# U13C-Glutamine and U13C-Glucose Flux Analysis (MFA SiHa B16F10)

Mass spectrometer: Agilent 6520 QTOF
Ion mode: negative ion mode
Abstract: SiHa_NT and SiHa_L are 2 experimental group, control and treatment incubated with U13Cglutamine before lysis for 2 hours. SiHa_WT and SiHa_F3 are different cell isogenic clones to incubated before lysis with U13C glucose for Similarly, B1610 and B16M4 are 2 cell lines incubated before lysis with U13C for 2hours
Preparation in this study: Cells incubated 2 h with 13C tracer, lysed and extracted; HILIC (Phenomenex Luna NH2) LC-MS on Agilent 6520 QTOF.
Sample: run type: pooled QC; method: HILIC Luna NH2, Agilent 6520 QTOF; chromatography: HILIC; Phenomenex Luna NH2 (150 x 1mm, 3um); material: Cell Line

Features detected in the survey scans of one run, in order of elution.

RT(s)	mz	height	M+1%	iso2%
872	134.975	2.7e3	-	-
872	216.923	1.9e3	-	-
872	158.952	1.3e3	-	-
872	164.972	1.2e3	-	-
873	285.047	2.1e3	-	-
873	124.966	1.4e3	-	-
873	202.055	1.3e3	-	-
873	211.078	1.2e3	-	-
874	233.049	3.1e3	-	-
874	253.023	2.2e3	-	-
874	254.909	1.5e3	-	-
875	196.995	1.8e3	-	-
875	265.152	1.5e3	-	-
875	198.913	1.3e3	-	-
875	274.056	1.2e3	-	-
875	256.912	1.2e3	-	-
875	473.288	1.2e3	-	-
877	257.048	1.3e3	-	-
877	196.936	1.2e3	-	-
878	98.954	2.7e3	-	-
878	285.049	1.8e3	-	-
878	345.089	1.2e3	-	-
880	285.099	2.3e3	-	-
882	174.958	3.6e3	-	-
882	258.924	1.6e3	-	-
885	218.913	2.2e3	-	-
885	348.890	1.6e3	-	-
886	193.057	1.9e3	-	-
886	192.072	1.6e3	-	-
886	200.902	1.5e3	-	-
886	236.920	1.4e3	-	-
887	256.899	3.8e3	-	-
887	274.905	2.0e3	-	-
887	94.983	1.8e3	-	-
887	583.054	1.5e3	-	-
887	249.037	1.2e3	-	-
888	123.995	2.6e3	-	-
888	279.048	2.2e3	-	-
888	214.939	1.7e3	-	-
888	278.937	1.5e3	-	-
888	198.963	1.4e3	-	-
888	384.018	1.2e3	-	-
889	118.955	1.5e3	-	-
889	289.068	1.4e3	-	-
889	286.047	1.2e3	-	-
889	688.145	1.1e3	-	-
890	95.964	3.3e3	-	-
890	167.037	3.0e3	-	-
890	561.072	2.7e3	28	-
890	322.014	1.9e3	-	-
890	399.989	1.8e3	-	-
890	328.166	1.6e3	-	-
890	358.017	1.4e3	-	-
890	306.052	1.4e3	-	-
890	379.997	1.4e3	-	-
890	198.918	1.2e3	-	-
891	196.932	2.7e3	-	-
891	280.042	2.3e3	-	-
891	283.267	1.4e3	-	-
891	527.069	1.4e3	-	-
891	240.956	1.2e3	-	-
892	358.113	2.2e3	-	-
892	390.135	1.5e3	-	-
892	420.015	1.3e3	-	-
892	276.896	1.2e3	-	-
893	644.179	2.3e3	23	-
893	274.908	2.2e3	-	-
893	449.109	1.5e3	-	-
893	306.058	1.3e3	-	-
893	666.159	1.2e3	-	-
894	152.014	1.8e3	-	-
894	548.194	1.4e3	-	-
894	983.001	1.2e3	-	-
895	271.100	2.6e3	-	-
896	297.107	1.7e3	-	-
897	234.921	1.4e3	-	-
899	177.038	1.8e3	-	-
901	345.098	1.4e3	-	-
902	274.059	1.3e3	-	-
904	234.925	1.5e3	-	-
908	325.025	2.1e3	-	-
910	274.897	1.2e3	-	-
911	177.038	1.7e3	-	-
913	122.973	3.9e3	-	-
913	289.116	1.6e3	-	-
913	255.027	1.4e3	-	-
914	195.034	1.6e3	-	-
915	233.051	2.6e3	-	-
915	405.164	1.5e3	-	-
917	432.264	1.4e3	-	-
918	288.919	2.3e3	-	-
918	196.928	1.4e3	-	-
918	345.092	1.2e3	-	-
919	233.926	2.3e3	-	-
919	294.900	1.3e3	-	-
920	314.529	1.2e3	-	-
921	286.914	3.7e3	15	-
921	234.926	2.5e3	-	-
921	192.071	1.6e3	-	-
921	210.931	1.4e3	-	-
